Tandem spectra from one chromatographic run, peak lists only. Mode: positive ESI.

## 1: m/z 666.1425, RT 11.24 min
MZ = [117.0918,175.1335,380.2488,389.2537,409.2687,438.2910,438.7932,447.2952,467.3121,496.3327,505.3361,525.3558,563.3798,621.4220];
rel_int = [650,460,527,737,718,703,553,1000,651,462,776,410,771,862];

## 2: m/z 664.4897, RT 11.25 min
MZ = [117.0917,175.1333,380.2490,389.2545,409.2699,409.7694,438.2903,447.2956,467.3127,496.3335,505.3362,525.3557,563.3796,621.4198];
rel_int = [509,477,519,867,733,390,798,1000,730,460,882,424,730,792];

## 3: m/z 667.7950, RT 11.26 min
MZ = [117.0921,313.1999,380.2489,389.2529,409.2684,438.2910,438.7910,447.2939,467.3115,496.3320,505.3362,563.3787,621.4213,667.7945];
rel_int = [36,27,39,53,46,53,27,63,47,39,51,44,51,1000];

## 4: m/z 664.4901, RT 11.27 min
MZ = [117.0919,175.1330,380.2466,389.2515,409.2686,438.2911,438.7906,447.2940,467.3124,496.3338,505.3371,525.3550,563.3791,621.4222];
rel_int = [528,511,532,781,639,758,454,1000,551,549,671,439,615,721];

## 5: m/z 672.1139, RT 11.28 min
MZ = [174.0740,203.0927,232.1151,249.0633,365.1465,505.3346,563.3796,621.4226,667.7989,668.1324,668.4634,668.7980,669.1307,669.4660];
rel_int = [72,61,67,75,71,75,106,83,75,160,1000,715,306,90];

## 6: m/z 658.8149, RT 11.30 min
MZ = [117.0914,351.2273,380.2478,389.2530,409.2687,409.7714,438.2909,447.2942,467.3120,496.3313,505.3363,525.3561,563.3777,621.4270];
rel_int = [740,495,685,863,1000,485,939,975,835,672,657,551,578,479];

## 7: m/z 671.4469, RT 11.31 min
MZ = [667.4595,667.7939,668.1285,668.4633,668.7971,669.1314];
rel_int = [59,729,1000,622,215,75];

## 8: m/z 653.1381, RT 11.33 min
MZ = [87.0448,108.0863,117.0916,137.1077,157.1233,166.1279,175.1335,186.1245,233.1728,337.1049,389.2557,447.2956,505.3368,563.3782];
rel_int = [189,511,382,250,229,142,340,163,171,1000,159,181,168,163];

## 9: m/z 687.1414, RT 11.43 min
MZ = [117.0908,175.1334,389.2560,409.2693,438.2923,447.2969,467.3116,496.3332,505.3358,563.3809,621.4222,679.4574,685.4379,687.1414];
rel_int = [61,39,44,53,60,91,52,36,48,48,50,50,60,1000];

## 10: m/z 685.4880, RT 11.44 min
MZ = [117.0923,371.2416,380.2491,389.2512,409.2703,438.2898,438.7920,447.2964,467.3112,496.3367,505.3333,563.3782,621.4224,679.4638];
rel_int = [611,526,657,576,544,776,491,949,781,553,806,822,845,1000];

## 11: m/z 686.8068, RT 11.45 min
MZ = [117.0921,175.1337,380.2480,389.2537,409.2703,438.2895,447.2971,467.3118,505.3359,525.3542,563.3787,621.4225,679.4600,686.8067];
rel_int = [57,43,57,51,60,82,78,65,70,45,55,60,84,1000];

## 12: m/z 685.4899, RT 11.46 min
MZ = [117.0917,186.1247,380.2473,389.2516,409.2672,438.2902,447.2952,467.3102,496.3286,505.3343,525.3527,563.3814,621.4207,679.4626];
rel_int = [774,521,642,854,702,829,1000,625,682,841,528,724,847,844];

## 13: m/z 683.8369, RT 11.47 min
MZ = [117.0916,175.1334,380.2466,389.2526,409.2677,438.2912,447.2971,467.3106,496.3295,505.3334,525.3528,563.3795,621.4230,679.4643];
rel_int = [731,551,540,865,939,688,800,1000,525,750,523,748,722,825];

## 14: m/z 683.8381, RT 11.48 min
MZ = [117.0914,175.1331,380.2491,389.2523,409.2677,438.2900,447.2953,467.3134,496.3317,505.3369,525.3530,563.3786,621.4221,679.4659];
rel_int = [618,570,414,720,808,882,991,622,594,837,452,653,660,1000];

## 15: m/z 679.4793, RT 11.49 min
MZ = [117.0919,337.1044,365.1374,366.1398,380.2486,389.2559,409.2704,438.2916,447.2925,467.3112,496.3330,676.7894,677.1285,677.4606];
rel_int = [214,490,1000,287,173,202,193,287,331,237,195,303,265,186];

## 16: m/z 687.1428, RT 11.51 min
MZ = [117.0916,175.1334,380.2477,389.2504,409.2703,438.2893,447.2951,467.3136,496.3327,505.3348,563.3777,621.4213,679.4626,687.1417];
rel_int = [35,39,47,57,55,57,73,56,43,51,45,46,55,1000];

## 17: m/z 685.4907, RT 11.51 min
MZ = [117.0915,175.1335,380.2466,389.2521,409.2690,438.2898,447.2939,467.3112,496.3336,505.3372,525.3528,563.3783,621.4198,679.4648];
rel_int = [684,520,737,740,893,1000,965,901,716,839,502,652,927,956];

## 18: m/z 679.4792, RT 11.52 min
MZ = [117.0915,175.1339,337.1057,365.1372,380.2459,389.2521,409.2689,438.2894,447.2935,467.3127,496.3308,505.3370,563.3747,621.4230];
rel_int = [352,330,466,1000,226,398,386,375,413,328,332,280,232,224];

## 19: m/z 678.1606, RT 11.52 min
MZ = [117.0924,337.1058,365.1373,366.1388,380.2471,389.2506,409.2689,438.2903,447.2943,467.3105,496.3322,505.3316,525.3528,563.3796];
rel_int = [256,570,1000,195,265,257,431,334,360,306,262,232,214,189];

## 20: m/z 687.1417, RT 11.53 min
MZ = [117.0919,380.2480,389.2512,409.2693,438.2905,447.2959,467.3114,496.3329,505.3367,525.3537,563.3773,621.4199,679.4653,687.1416];
rel_int = [35,31,43,46,58,52,49,41,42,37,40,40,54,1000];

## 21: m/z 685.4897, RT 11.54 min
MZ = [117.0912,186.1245,380.2459,389.2520,409.2697,438.2894,447.2953,467.3107,496.3338,505.3368,525.3542,563.3788,621.4205,679.4646];
rel_int = [722,466,581,632,798,840,1000,775,652,791,548,754,761,947];

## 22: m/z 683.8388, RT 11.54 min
MZ = [117.0915,380.2477,389.2522,409.2680,438.2903,447.2941,467.3106,467.8131,496.3341,505.3364,525.3552,563.3789,621.4192,679.4624];
rel_int = [515,584,662,871,842,1000,750,437,541,606,417,684,757,733];

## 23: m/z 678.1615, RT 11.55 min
MZ = [117.0907,175.1328,337.1068,365.1362,366.1422,380.2484,389.2535,409.2695,438.2892,447.2954,467.3126,496.3333,505.3383,563.3778];
rel_int = [193,282,483,1000,219,188,216,384,328,328,317,232,239,223];

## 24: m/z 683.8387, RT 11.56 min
MZ = [117.0914,175.1355,380.2484,389.2524,409.2692,438.2910,447.2949,467.3117,496.3318,505.3380,525.3547,563.3793,621.4224,679.4644];
rel_int = [575,448,770,833,739,937,1000,860,603,785,498,744,689,799];

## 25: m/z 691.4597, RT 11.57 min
MZ = [117.0907,174.0730,307.1086,365.1461,621.4216,679.4592,687.1406,687.4780,687.8099,688.1451,688.4794,688.8119,689.1448,691.4628];
rel_int = [35,36,36,34,65,34,63,227,1000,732,296,89,35,54];

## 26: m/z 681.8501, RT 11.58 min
MZ = [117.0920,175.1342,365.1366,380.2474,389.2521,409.2692,438.2909,447.2942,467.3123,496.3320,505.3367,563.3781,621.4222,679.4628];
rel_int = [738,542,650,703,723,1000,910,925,836,714,697,619,719,747];

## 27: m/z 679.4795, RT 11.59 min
MZ = [117.0917,175.1339,337.1046,365.1378,380.2491,389.2505,409.2685,438.2910,447.2952,467.3122,496.3349,505.3357,563.3771,621.4207];
rel_int = [610,424,429,1000,470,478,510,375,717,437,365,571,392,437];

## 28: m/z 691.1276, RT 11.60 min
MZ = [687.1431,687.4760,687.8101,688.1448,688.4751,688.8111];
rel_int = [138,1000,773,383,115,34];

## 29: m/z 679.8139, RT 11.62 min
MZ = [117.0921,175.1333,337.1057,365.1370,380.2469,389.2512,409.2694,438.2905,447.2935,467.3131,496.3326,505.3383,563.3765,621.4214];
rel_int = [623,466,552,1000,502,550,555,677,803,492,502,565,404,369];

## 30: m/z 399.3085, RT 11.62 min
MZ = [115.9646,116.9721,117.9612,133.9727,283.2643,379.3084,399.3097];
rel_int = [207,73,80,82,61,58,1000];

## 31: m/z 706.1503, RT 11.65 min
MZ = [174.0719,365.1370,366.1411,380.2477,409.2685,467.3114,496.3312,563.3749,679.4623,686.8082,687.1413,687.4772,687.8137,706.1525];
rel_int = [55,1000,235,51,56,89,45,48,58,295,385,265,87,751];

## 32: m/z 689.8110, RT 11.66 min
MZ = [686.8069,687.1414,687.4758,687.8104,688.1452];
rel_int = [906,1000,730,319,119];

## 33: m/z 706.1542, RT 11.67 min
MZ = [365.1367,366.1414,409.2687,438.2909,447.2883,467.3100,505.3400,563.3785,621.4132,686.8023,687.1425,687.4735,687.8080,706.1537];
rel_int = [1000,173,50,69,77,43,73,62,64,215,250,170,68,881];

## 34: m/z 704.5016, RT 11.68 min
MZ = [115.0779,365.1382,366.1410,380.2488,389.2475,438.2933,447.2918,467.3085,563.3752,621.4338,679.4611,686.8069,687.1472,687.4778];
rel_int = [90,1000,128,108,77,75,99,124,57,65,65,192,133,107];

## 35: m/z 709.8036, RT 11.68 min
MZ = [203.0935,365.1371,366.1414,686.8067,687.1401,687.4789,687.8060,688.1395,705.8161,706.1553,706.4897,706.8234,707.1584,707.4869];
rel_int = [40,1000,210,320,350,228,103,57,53,603,586,503,245,114];

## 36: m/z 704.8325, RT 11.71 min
MZ = [117.0921,365.1369,366.1421,380.2470,389.2508,409.2727,438.2906,447.2940,467.3120,496.3322,503.3241,679.4626,686.8008,687.1406];
rel_int = [166,1000,155,119,123,110,124,176,172,182,99,121,154,137];

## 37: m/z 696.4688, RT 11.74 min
MZ = [380.2518,389.2410,409.2685,438.2911,438.7925,447.2888,467.3134,467.8183,496.3285,525.3437,533.3373,583.3999,621.4197,696.4738];
rel_int = [155,132,205,162,101,114,118,113,101,109,100,95,113,1000];

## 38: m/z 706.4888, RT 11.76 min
MZ = [117.0913,365.1364,366.1404,389.2531,409.2700,438.2913,447.2936,496.3317,505.3349,525.3542,563.3796,621.4235,679.4623,706.4901];
rel_int = [44,246,47,47,47,67,47,57,47,51,51,41,39,1000];

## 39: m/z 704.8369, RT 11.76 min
MZ = [117.0915,365.1373,366.1395,380.2473,389.2515,409.2730,438.2891,447.2952,467.3104,496.3315,505.3365,525.3586,563.3760,679.4615];
rel_int = [216,1000,179,192,186,249,225,234,299,240,204,172,191,199];

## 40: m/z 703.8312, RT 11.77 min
MZ = [117.0915,365.1371,380.2481,409.2677,438.2914,447.2940,467.3112,496.3307,505.3352,525.3576,554.3754,563.3790,621.4196,679.4617];
rel_int = [388,1000,282,379,397,421,429,342,274,327,294,398,355,404];

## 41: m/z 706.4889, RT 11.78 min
MZ = [365.1373,389.2503,409.2699,438.2906,447.2931,467.3122,467.8144,496.3320,505.3363,525.3505,554.3744,621.4214,679.4615,706.4890];
rel_int = [181,32,62,53,46,62,33,50,40,31,33,39,45,1000];

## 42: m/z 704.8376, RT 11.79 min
MZ = [365.1374,380.2449,389.2516,409.2682,438.2915,447.2921,467.3105,496.3327,496.8371,505.3354,525.3528,563.3795,621.4196,679.4603];
rel_int = [1000,290,386,316,480,441,491,388,265,415,272,269,351,337];

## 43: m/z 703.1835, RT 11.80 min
MZ = [117.0915,365.1378,380.2491,389.2512,409.2699,438.2905,447.2921,467.3102,467.8140,496.3305,505.3345,525.3522,563.3782,621.4199];
rel_int = [578,761,691,681,744,900,803,1000,526,689,657,642,535,648];

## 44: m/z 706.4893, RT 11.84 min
MZ = [365.1369,380.2473,389.2520,409.2677,409.7715,438.2893,447.2938,467.3110,496.3330,505.3364,525.3525,621.4222,679.4630,706.4885];
rel_int = [63,35,34,40,26,43,39,48,37,34,29,33,36,1000];

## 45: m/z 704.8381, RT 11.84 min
MZ = [117.0918,175.1337,365.1372,380.2461,389.2523,409.2687,438.2885,447.2951,467.3115,496.3336,505.3359,563.3770,621.4189,679.4655];
rel_int = [558,473,1000,595,671,773,713,707,757,566,683,656,572,690];

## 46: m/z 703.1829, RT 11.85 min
MZ = [117.0919,175.1336,389.2518,409.2677,438.2902,447.2935,467.3113,467.8141,496.3317,505.3362,525.3540,563.3774,621.4211,679.4612];
rel_int = [744,603,729,927,1000,878,864,551,954,692,635,684,667,961];

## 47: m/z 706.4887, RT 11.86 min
MZ = [117.0913,365.1371,389.2500,409.2679,438.2909,447.2916,467.3094,496.3317,505.3354,525.3534,563.3771,621.4175,679.4644,706.4882];
rel_int = [31,53,38,45,46,37,44,42,37,32,35,34,35,1000];

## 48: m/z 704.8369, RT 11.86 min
MZ = [117.0912,365.1359,380.2475,389.2519,409.2686,438.2891,447.2930,467.3110,496.3343,505.3344,525.3538,563.3778,621.4208,679.4611];
rel_int = [549,737,663,583,811,1000,903,845,729,646,533,621,722,669];

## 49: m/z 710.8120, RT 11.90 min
MZ = [365.1364,366.1414,706.4848,706.8228,707.0690,707.1570,707.4907,707.8275,708.1603,708.4974,710.8118];
rel_int = [119,47,44,198,32,1000,594,238,65,43,49];

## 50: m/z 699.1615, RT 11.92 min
MZ = [117.0907,175.1336,186.1255,380.2493,389.2515,409.2680,438.2894,447.2925,467.3115,496.3304,505.3347,563.3784,621.4179,679.4607];
rel_int = [610,479,435,428,635,583,1000,870,785,644,559,592,414,539];

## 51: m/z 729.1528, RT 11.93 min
MZ = [261.1359,337.1067,706.1526,706.4877,706.8226,707.1560,707.4850,707.8224,708.1685,725.5008,725.8331,726.1701];
rel_int = [31,35,700,1000,698,349,103,36,45,183,111,53];

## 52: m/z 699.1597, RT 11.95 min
MZ = [117.0917,175.1331,380.2454,389.2505,409.2690,438.2883,447.2943,467.3117,496.3308,505.3368,525.3538,563.3759,621.4173,679.4622];
rel_int = [666,477,581,630,753,1000,869,693,756,598,479,521,452,569];

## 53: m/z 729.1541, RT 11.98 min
MZ = [337.1003,685.4445,705.5830,706.1526,706.4871,706.8245,707.0700,707.1577,707.4904,725.4989,725.8318,726.1692,726.5032,727.4487];
rel_int = [53,44,54,972,1000,984,46,331,196,515,419,224,105,53];

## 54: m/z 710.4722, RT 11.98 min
MZ = [365.1363,706.4870,706.8220,707.1564,707.4908,707.8270,708.1626];
rel_int = [95,126,1000,770,394,127,36];

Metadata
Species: Homo sapiens
Mass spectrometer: maXis
Preparation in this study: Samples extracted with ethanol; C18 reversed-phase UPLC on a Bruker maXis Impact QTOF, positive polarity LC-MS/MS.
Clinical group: healthy late preterm infant
Material: oral cavity swab
Method: C18 RP-UPLC maXis Impact positive mode
MassIVE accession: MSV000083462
